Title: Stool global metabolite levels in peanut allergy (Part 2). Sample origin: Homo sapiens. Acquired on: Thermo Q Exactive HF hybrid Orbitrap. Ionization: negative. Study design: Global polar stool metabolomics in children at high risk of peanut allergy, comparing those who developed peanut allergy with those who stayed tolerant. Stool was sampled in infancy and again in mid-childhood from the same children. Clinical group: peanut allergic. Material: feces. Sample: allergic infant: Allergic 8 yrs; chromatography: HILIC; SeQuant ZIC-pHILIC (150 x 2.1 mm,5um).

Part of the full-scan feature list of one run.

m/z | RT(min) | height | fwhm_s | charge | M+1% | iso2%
257.077 | 11.76 | 8.3e4 | 8 | - | - | -
110.963 | 11.76 | 6.7e4 | 15 | - | - | -
94.963 | 11.76 | 6.5e4 | 23 | - | - | -
114.935 | 11.76 | 4.7e4 | 10 | - | - | -
146.465 | 11.79 | 1.7e5 | 18 | - | - | -
131.062 | 11.79 | 1.1e5 | 14 | - | - | -
131.007 | 11.79 | 9.0e4 | 12 | - | - | -
98.024 | 11.79 | 7.5e4 | 24 | - | - | -
111.006 | 11.79 | 7.2e4 | 8 | - | - | -
331.046 | 11.79 | 7.1e4 | 10 | - | - | -
319.044 | 11.79 | 6.5e4 | 15 | - | - | -
129.055 | 11.79 | 6.1e4 | 26 | - | - | -
146.432 | 11.79 | 5.3e4 | 18 | - | - | -
176.034 | 11.79 | 5.3e4 | 16 | - | - | -
145.660 | 11.79 | 5.2e4 | 8 | - | - | -
202.003 | 11.81 | 1.5e5 | 16 | - | - | -
266.060 | 11.81 | 1.4e5 | 19 | - | - | -
193.017 | 11.81 | 9.7e4 | 21 | - | - | -
101.060 | 11.81 | 9.5e4 | 18 | - | - | -
147.080 | 11.81 | 7.9e4 | 16 | - | - | -
315.068 | 11.81 | 5.9e4 | 15 | - | - | -
115.039 | 11.81 | 5.4e4 | 8 | - | - | -
99.044 | 11.81 | 4.9e4 | 20 | - | - | -
92.021 | 11.81 | 4.6e4 | 10 | - | - | -
121.029 | 11.84 | 1.3e5 | 18 | - | - | -
145.627 | 11.84 | 1.2e5 | 9 | - | - | -
111.019 | 11.84 | 1.2e5 | 29 | - | - | -
174.081 | 11.84 | 1.2e5 | 13 | - | - | -
274.057 | 11.84 | 8.9e4 | 16 | - | - | -
237.061 | 11.84 | 8.0e4 | 23 | - | - | -
146.067 | 11.84 | 5.6e4 | 15 | - | - | -
231.018 | 11.84 | 5.3e4 | 11 | - | - | -
182.045 | 11.86 | 2.0e5 | 16 | - | - | -
181.014 | 11.86 | 1.1e5 | 16 | - | - | -
143.071 | 11.86 | 1.0e5 | 6 | - | - | -
374.157 | 11.86 | 8.8e4 | 16 | - | - | -
91.039 | 11.86 | 6.8e4 | 13 | - | - | -
129.019 | 11.86 | 6.8e4 | 16 | - | - | -
159.029 | 11.86 | 6.3e4 | 15 | - | - | -
310.068 | 11.86 | 5.7e4 | 8 | - | - | -
98.966 | 11.86 | 5.4e4 | 15 | - | - | -
206.997 | 11.86 | 5.0e4 | 8 | - | - | -
87.008 | 11.89 | 8.0e4 | 23 | - | - | -
249.098 | 11.89 | 6.9e4 | 25 | - | - | -
245.077 | 11.89 | 6.7e4 | 15 | - | - | -
301.065 | 11.91 | 2.4e5 | 10 | - | - | -
287.999 | 11.91 | 1.4e5 | 24 | - | - | -
131.061 | 11.91 | 1.3e5 | 14 | - | - | -
203.067 | 11.91 | 1.2e5 | 18 | - | - | -
283.105 | 11.91 | 1.0e5 | 18 | - | - | -
159.029 | 11.91 | 7.4e4 | 10 | - | - | -
266.071 | 11.91 | 7.2e4 | 10 | - | - | -
115.002 | 11.91 | 6.8e4 | 13 | - | - | -
144.066 | 11.91 | 5.4e4 | 27 | - | - | -
244.022 | 11.91 | 4.5e4 | 15 | - | - | -
160.061 | 11.95 | 1.6e5 | 19 | - | - | -
142.051 | 11.95 | 1.4e5 | 8 | - | - | -
117.055 | 11.95 | 1.1e5 | 28 | - | - | -
125.024 | 11.95 | 9.8e4 | 15 | - | - | -
247.039 | 11.95 | 9.0e4 | 16 | - | - | -
133.026 | 11.95 | 5.7e4 | 6 | - | - | -
163.006 | 11.95 | 4.4e4 | 11 | - | - | -
243.062 | 11.97 | 1.1e5 | 21 | - | - | -
114.019 | 11.97 | 7.0e4 | 17 | - | - | -
132.390 | 11.97 | 6.5e4 | 14 | - | - | -
131.670 | 11.97 | 6.3e4 | 14 | - | - | -
75.008 | 11.97 | 5.0e4 | 10 | - | - | -
116.927 | 11.97 | 4.6e4 | 7 | - | - | -
266.088 | 11.97 | 4.6e4 | 7 | - | - | -
231.955 | 12.00 | 9.9e4 | 8 | - | - | -
175.047 | 12.00 | 6.6e4 | 13 | - | - | -
172.010 | 12.00 | 6.5e4 | 16 | - | - | -
174.985 | 12.00 | 6.3e4 | 36 | - | - | -
340.088 | 12.00 | 6.2e4 | 12 | - | - | -
318.131 | 12.00 | 6.0e4 | 34 | - | - | -
631.173 | 12.00 | 4.9e4 | 24 | - | - | -
290.088 | 12.00 | 4.9e4 | 8 | - | - | -
286.089 | 12.00 | 4.3e4 | 17 | - | - | -
138.019 | 12.03 | 1.7e5 | 27 | - | - | -
218.012 | 12.03 | 1.6e5 | 14 | - | - | -
244.046 | 12.03 | 1.5e5 | 16 | - | - | -
216.012 | 12.03 | 1.3e5 | 13 | - | - | -
166.014 | 12.03 | 1.1e5 | 26 | - | - | -
315.039 | 12.03 | 1.0e5 | 14 | - | - | -
189.040 | 12.03 | 9.7e4 | 19 | - | - | -
146.081 | 12.03 | 8.6e4 | 18 | - | - | -
265.067 | 12.03 | 8.0e4 | 10 | - | - | -
91.039 | 12.03 | 7.9e4 | 29 | - | - | -
146.997 | 12.03 | 7.1e4 | 12 | - | - | -
243.018 | 12.03 | 7.0e4 | 18 | - | - | -
264.109 | 12.03 | 5.5e4 | 14 | - | - | -
214.035 | 12.03 | 4.5e4 | 19 | - | - | -
191.020 | 12.03 | 4.5e4 | 11 | - | - | -
142.050 | 12.05 | 2.5e5 | 19 | - | - | -
115.003 | 12.05 | 1.6e5 | 16 | - | - | -
444.136 | 12.05 | 1.5e5 | 20 | 1 | 22 | -
334.083 | 12.05 | 1.0e5 | 13 | - | - | -
124.039 | 12.05 | 7.7e4 | 20 | - | - | -
143.071 | 12.05 | 6.4e4 | 17 | - | - | -
231.062 | 12.05 | 5.1e4 | 18 | - | - | -
